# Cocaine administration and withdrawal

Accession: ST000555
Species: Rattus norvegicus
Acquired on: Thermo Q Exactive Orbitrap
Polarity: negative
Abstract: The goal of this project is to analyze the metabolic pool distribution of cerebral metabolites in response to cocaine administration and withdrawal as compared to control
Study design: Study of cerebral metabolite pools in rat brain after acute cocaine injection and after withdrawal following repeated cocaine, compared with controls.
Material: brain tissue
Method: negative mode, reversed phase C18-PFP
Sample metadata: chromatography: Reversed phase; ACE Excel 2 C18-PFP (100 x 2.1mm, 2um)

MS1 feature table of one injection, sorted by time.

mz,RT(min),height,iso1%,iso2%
216.2,1.24,1.2e4,-,-
359.2,1.24,9.7e3,26,-
995.4,1.24,7.7e3,-,-
287.1,1.24,5.8e3,-,-
187.2,1.24,5.3e3,-,-
211.0,1.29,6.0e3,-,-
358.2,1.29,7.7e3,-,-
464.1,1.29,6.7e3,20,-
911.2,1.29,5.7e3,47,-
434.3,1.29,5.4e3,33,-
494.2,1.30,4.8e4,16,7
235.0,1.30,1.9e4,-,-
929.1,1.30,1.1e4,38,24
190.1,1.30,9.9e3,-,-
191.0,1.30,8.1e3,-,-
223.1,1.31,1.2e4,16,-
299.1,1.31,6.0e3,-,-
329.2,1.31,5.3e3,-,-
236.1,1.32,3.6e4,17,4
461.3,1.33,1.2e4,34,17
230.2,1.33,9.5e3,24,28
210.1,1.33,8.0e3,-,-
243.1,1.34,1.9e4,-,-
575.3,1.35,4.3e4,22,-
215.1,1.36,8.7e3,22,-
280.2,1.36,5.9e3,-,-
656.3,1.36,4.2e4,29,-
398.2,1.36,1.5e4,23,-
137.0,1.36,1.0e4,-,-
274.2,1.36,5.4e3,-,-
370.2,1.37,1.4e4,27,-
273.1,1.37,1.2e4,-,-
385.2,1.38,1.3e4,18,-
329.1,1.38,1.2e4,-,-
760.1,1.38,9.9e3,-,-
820.0,1.39,4.0e4,16,-
344.2,1.39,3.5e4,17,-
841.4,1.39,3.2e4,-,-
802.7,1.39,7.3e3,-,-
829.4,1.39,6.9e3,82,28
895.0,1.39,6.1e3,-,-
896.0,1.39,6.0e3,-,-
965.6,1.39,5.9e3,33,-
515.1,1.39,5.6e3,-,-
930.3,1.39,5.5e3,38,-
579.2,1.39,2.6e4,25,-
188.1,1.39,2.6e4,13,-
581.3,1.39,1.7e4,24,-
922.2,1.39,1.5e4,44,7
958.0,1.39,1.1e4,19,-
148.1,1.39,7.6e3,-,-
911.0,1.39,7.2e3,-,-
902.3,1.39,6.3e3,55,-
362.2,1.39,5.6e3,-,-
869.3,1.39,5.4e3,23,-
858.0,1.40,4.0e4,52,-
401.2,1.40,2.7e4,21,9
116.1,1.40,1.1e4,-,-
661.9,1.40,9.4e3,40,-
991.6,1.40,7.1e3,54,20
158.2,1.40,5.5e3,-,-
274.1,1.41,1.7e4,-,-
358.2,1.41,1.0e4,29,-
521.3,1.42,1.4e4,-,-
440.2,1.42,1.0e4,-,-
281.2,1.42,9.5e3,-,-
194.1,1.42,3.0e4,11,-
439.1,1.42,1.1e4,-,-
433.3,1.42,6.5e3,41,-
393.1,1.43,4.8e4,16,14
289.0,1.43,4.6e4,19,6
386.2,1.43,4.2e4,13,-
344.1,1.43,2.1e4,-,-
587.8,1.43,1.3e4,-,-
306.1,1.43,7.1e3,-,-
283.2,1.43,6.5e3,-,-
178.1,1.43,5.4e3,-,-
573.6,1.43,5.2e3,-,-
200.1,1.43,5.1e3,-,-
155.0,1.44,2.1e4,13,-
399.2,1.44,8.8e3,-,-
412.0,1.44,6.5e3,-,-
190.2,1.44,5.6e3,-,-
643.0,1.44,5.6e3,-,-
423.0,1.44,4.4e4,25,7
374.1,1.44,3.3e4,27,10
179.1,1.44,3.3e4,15,9
329.1,1.44,2.3e4,21,-
404.2,1.44,1.5e4,-,-
417.0,1.44,7.6e3,33,-
553.9,1.45,2.6e4,15,14
381.2,1.45,2.0e4,21,-
461.3,1.45,1.8e4,-,-
553.2,1.45,8.2e3,-,-
173.1,1.45,6.1e3,-,-
310.0,1.46,4.1e4,21,-
529.1,1.46,1.1e4,37,-
726.2,1.46,5.4e3,-,-
551.2,1.46,5.2e3,48,-
678.2,1.46,2.3e4,60,-
146.1,1.46,1.2e4,-,-
459.3,1.46,1.1e4,19,-
769.9,1.46,9.0e3,48,-
622.4,1.46,5.3e3,45,-
232.0,1.47,5.4e4,13,7
476.1,1.47,4.2e4,25,6
231.2,1.47,8.9e3,-,-
475.5,1.47,8.2e3,-,-
257.1,1.48,5.0e4,19,-
501.2,1.48,2.0e4,32,-
204.1,1.48,1.6e4,-,-
454.2,1.48,1.6e4,26,11
489.9,1.48,1.0e4,31,-
290.2,1.48,8.9e3,-,-
237.1,1.48,6.4e3,-,-
489.1,1.48,5.2e3,-,-
317.1,1.49,1.0e4,-,-
424.1,1.49,7.1e3,-,-
201.0,1.49,6.8e3,-,-
505.1,1.49,6.1e3,-,-
206.1,1.49,1.3e4,-,-
494.7,1.49,1.1e4,-,-
224.1,1.49,1.0e4,-,-
469.4,1.49,9.3e3,-,-
272.2,1.49,8.6e3,-,-
317.2,1.49,6.2e3,-,-
506.2,1.49,5.7e3,39,-
394.1,1.49,5.2e3,-,-
236.1,1.50,1.4e4,-,-
484.1,1.50,5.9e3,-,-
243.2,1.51,3.3e4,23,8
221.2,1.51,2.1e4,9,-
440.2,1.51,1.1e4,-,-
400.2,1.51,8.1e3,36,19
465.2,1.51,6.8e3,-,-
219.1,1.52,1.1e4,-,-
256.2,1.52,7.6e3,-,-
324.1,1.53,2.9e4,19,10
350.1,1.53,2.8e4,18,16
289.1,1.53,9.5e3,-,-
541.0,1.53,8.9e3,-,-
301.1,1.53,8.4e3,-,-
354.1,1.53,7.0e3,-,-
167.1,1.53,6.2e3,-,-
700.2,1.53,6.1e3,37,-
628.1,1.53,5.4e3,-,-
216.0,1.53,5.0e4,11,-
622.0,1.53,3.5e4,30,12
530.9,1.53,1.3e4,33,-
302.2,1.53,9.9e3,-,-
215.3,1.53,5.1e3,-,-
206.1,1.54,4.0e4,11,-
274.1,1.54,1.8e4,-,-
680.0,1.54,1.3e4,45,26
259.2,1.54,9.8e3,-,-
229.1,1.54,5.5e3,-,-
811.1,1.55,3.3e4,28,14
257.2,1.55,2.2e4,-,-
476.2,1.55,1.4e4,36,-
228.1,1.55,1.2e4,-,-
612.1,1.55,1.2e4,48,19
606.3,1.55,8.9e3,-,-
427.2,1.55,8.7e3,31,-
663.0,1.55,8.4e3,32,-
468.1,1.55,6.3e3,-,-
227.2,1.55,6.0e3,-,-
756.1,1.55,5.2e3,-,-
567.1,1.56,2.0e4,34,-
451.0,1.56,1.5e4,41,-
812.0,1.56,1.2e4,38,-
629.1,1.56,9.1e3,27,23
627.2,1.56,8.2e3,-,-
503.3,1.56,7.2e3,-,-
695.2,1.56,6.1e3,56,-
736.1,1.56,5.4e3,-,-
444.2,1.56,2.1e4,-,-
835.0,1.56,1.8e4,48,14
712.1,1.56,1.7e4,-,-
279.1,1.56,9.4e3,-,-
330.1,1.57,2.3e4,19,-
557.2,1.57,1.8e4,25,21
826.1,1.57,8.7e3,60,-
251.1,1.57,7.9e3,-,-
307.1,1.57,7.7e3,-,-
256.2,1.57,6.3e3,-,-
542.9,1.58,2.0e4,24,-
865.9,1.58,7.0e3,-,-
859.0,1.58,2.4e4,39,-
420.2,1.58,1.2e4,18,-
987.1,1.58,9.1e3,57,-
965.0,1.58,8.4e3,22,-
591.2,1.59,2.6e4,36,-
567.1,1.59,1.7e4,-,-
229.0,1.59,1.3e4,-,-
393.1,1.59,1.2e4,-,-
713.1,1.59,7.1e3,38,-
719.2,1.59,6.1e3,-,-
372.1,1.60,3.3e4,22,9
761.1,1.60,2.3e4,25,-
369.1,1.60,2.2e4,20,-
753.1,1.60,1.8e4,-,-
402.2,1.60,6.0e3,38,-
810.1,1.60,5.1e3,-,-
945.9,1.61,1.9e4,22,-
663.1,1.61,1.6e4,-,-
694.9,1.61,2.2e4,54,-
870.1,1.61,2.0e4,43,26
977.8,1.61,1.6e4,50,-
650.2,1.61,8.9e3,42,-
435.1,1.61,8.0e3,-,-
243.2,1.61,6.3e3,-,-
288.2,1.61,5.6e3,-,-
170.1,1.62,3.0e4,-,-
587.2,1.62,1.5e4,40,-
259.2,1.62,1.4e4,16,-
769.9,1.62,8.4e3,-,-
534.3,1.62,5.4e3,-,-
491.0,1.62,5.2e3,-,-
330.1,1.63,1.6e4,-,-
322.1,1.63,8.4e3,-,-
895.6,1.63,7.8e3,-,-
295.1,1.63,6.9e3,-,-
240.1,1.63,5.2e3,-,-
383.2,1.64,2.0e4,31,13
393.2,1.64,9.7e3,-,-
341.1,1.64,6.2e3,26,-
217.1,1.64,6.1e3,-,-
134.1,1.64,5.7e3,-,-
228.1,1.64,5.2e3,-,-
251.1,1.65,4.5e4,-,-
419.2,1.65,1.4e4,27,-
231.0,1.65,5.6e3,-,-
244.9,1.65,1.1e4,-,-
454.2,1.65,8.4e3,31,27
445.3,1.65,7.7e3,37,28
325.2,1.65,5.9e3,-,-
344.0,1.66,3.0e4,25,-
542.3,1.66,9.9e3,28,-
677.3,1.66,7.6e3,-,-
436.2,1.66,7.3e3,-,-
386.1,1.66,5.3e3,31,-
274.2,1.68,2.8e4,19,-
164.0,1.68,2.3e4,-,-
437.3,1.68,1.1e4,-,-
157.0,1.68,4.4e4,10,-
210.1,1.68,3.2e4,14,-
192.0,1.68,7.0e3,-,-
642.2,1.68,6.4e3,-,-
434.1,1.68,6.0e3,-,-
418.2,1.68,5.5e3,-,-
933.4,1.69,2.4e4,52,25
176.0,1.69,2.0e4,20,-
475.2,1.69,1.3e4,34,-
269.0,1.69,1.2e4,15,-
955.4,1.69,6.9e3,65,-
500.0,1.69,6.3e3,49,-
175.1,1.69,6.1e3,-,-
137.0,1.69,5.6e3,-,-
250.1,1.70,2.5e4,-,-
259.1,1.70,2.1e4,11,-
400.2,1.70,1.9e4,-,-
266.1,1.70,1.6e4,-,-
635.3,1.70,9.3e3,39,-
395.1,1.71,1.6e4,-,-
227.2,1.71,8.6e3,-,-
160.0,1.72,2.7e4,-,-
738.9,1.72,1.9e4,-,-
761.2,1.72,1.3e4,-,-
643.0,1.72,1.0e4,-,-
229.2,1.72,8.6e3,-,-
390.9,1.72,7.7e3,-,-
161.0,1.72,6.8e3,-,-
467.1,1.72,5.2e3,48,-
314.1,1.72,2.5e4,18,-
274.1,1.72,1.3e4,-,-
239.2,1.72,7.1e3,-,-
331.1,1.72,6.9e3,-,-
244.1,1.72,6.8e3,-,-
365.2,1.72,5.1e3,-,-
257.1,1.73,1.7e4,-,-
256.2,1.73,1.1e4,-,-
263.1,1.73,1.1e4,-,-
281.1,1.73,1.0e4,-,-
125.1,1.73,6.7e3,-,-
454.2,1.73,5.3e3,-,-
258.2,1.74,1.7e4,-,-
447.3,1.74,1.1e4,34,28
401.2,1.74,6.5e3,-,-
854.2,1.75,2.1e4,46,22
288.1,1.75,1.9e4,-,-
650.2,1.75,5.9e3,-,-
251.2,1.75,5.1e3,-,-
410.1,1.76,3.4e4,-,-
255.2,1.76,1.3e4,-,-
549.2,1.76,1.2e4,30,-
469.2,1.76,5.7e3,34,-
383.2,1.76,1.8e4,31,-
279.1,1.77,5.4e4,21,-
546.9,1.77,6.9e3,-,-
426.2,1.78,4.4e4,24,-
535.1,1.78,1.9e4,33,19
557.2,1.78,1.3e4,-,-
307.1,1.78,6.7e3,-,-
620.3,1.78,6.6e3,38,-
548.1,1.78,5.7e3,-,-
825.9,1.78,5.6e3,75,-
695.1,1.78,5.6e3,65,-
716.2,1.78,5.5e3,40,-
313.1,1.79,4.1e4,-,-
257.2,1.79,9.3e3,-,-
541.8,1.79,8.0e3,-,-
590.2,1.79,6.4e3,33,-
560.1,1.80,7.0e3,38,-
361.1,1.80,5.6e3,27,-
684.3,1.80,1.7e4,37,-
738.8,1.80,9.7e3,-,-
686.3,1.80,6.1e3,-,-
200.1,1.80,5.4e3,-,-
202.2,1.81,3.3e4,16,-
977.0,1.81,2.1e4,57,-
661.9,1.81,1.8e4,28,-
130.1,1.81,1.4e4,-,-
458.3,1.81,1.1e4,31,-
999.2,1.81,7.4e3,-,-
390.1,1.81,6.7e3,-,-
623.2,1.81,5.3e3,-,-
607.2,1.82,4.4e4,41,-
609.3,1.82,2.6e4,25,14
522.2,1.82,1.4e4,-,-
922.1,1.82,1.2e4,62,-
190.1,1.82,9.5e3,-,-
899.4,1.82,7.8e3,-,-
705.0,1.82,7.8e3,-,-
588.0,1.82,5.9e3,-,-
647.3,1.82,5.3e3,-,-
281.1,1.83,3.2e4,-,-
721.1,1.83,1.2e4,-,-
525.4,1.83,5.5e3,-,-
573.9,1.83,5.3e3,-,-
428.2,1.83,9.6e3,-,-
213.2,1.83,5.1e3,-,-
243.1,1.84,4.1e4,17,-
153.1,1.84,1.0e4,-,-
489.1,1.84,6.8e3,-,-
419.2,1.84,5.6e3,-,-
548.1,1.84,5.4e3,-,-
444.2,1.85,6.1e3,-,-
187.1,1.85,5.7e3,-,-
636.9,1.85,5.2e3,-,-
364.2,1.86,5.6e4,16,6
811.8,1.87,3.7e4,-,-
270.0,1.87,1.7e4,-,-
436.2,1.87,1.1e4,-,-
454.2,1.87,9.9e3,-,-
386.2,1.87,9.2e3,-,-
352.1,1.87,1.9e4,32,16
286.0,1.87,1.6e4,-,-
374.1,1.87,6.4e3,-,-
304.1,1.87,6.0e3,-,-
272.0,1.88,3.6e4,14,-
411.1,1.89,5.0e4,19,-
499.1,1.89,1.4e4,39,-
284.9,1.90,2.1e4,-,-
241.0,1.90,1.9e4,-,-
356.0,1.90,1.2e4,-,-
125.0,1.90,8.7e3,-,-
843.1,1.90,8.1e3,-,-
284.3,1.90,5.7e3,-,-
492.2,1.90,5.3e3,-,-
453.3,1.91,1.2e4,-,-
826.2,1.91,1.1e4,-,-
331.1,1.91,1.6e4,-,-
526.3,1.91,1.6e4,53,22
332.2,1.91,6.3e3,-,-
239.1,1.91,5.3e3,-,-
521.3,1.92,2.5e4,37,-
414.1,1.92,8.9e3,-,-
755.5,1.92,8.2e3,52,-
598.4,1.92,7.9e3,46,-
399.2,1.92,7.1e3,-,-
315.2,1.92,6.9e3,-,-
197.0,1.92,6.6e3,-,-
229.1,1.92,5.7e3,-,-
814.3,1.92,5.4e3,-,-
715.4,1.93,5.5e4,36,6
540.4,1.93,4.6e4,50,28
345.0,1.93,3.5e4,23,-
385.2,1.93,3.0e4,38,27
218.1,1.93,2.8e4,-,-
215.1,1.93,1.8e4,-,-
231.2,1.93,1.6e4,-,-
240.1,1.93,1.5e4,-,-
249.1,1.93,1.5e4,28,-
360.2,1.93,1.5e4,-,-
230.1,1.93,8.9e3,-,-
556.3,1.93,8.7e3,-,-
596.3,1.93,8.7e3,52,-
364.1,1.93,8.1e3,-,-
154.1,1.93,7.5e3,-,-
506.2,1.93,7.4e3,33,-
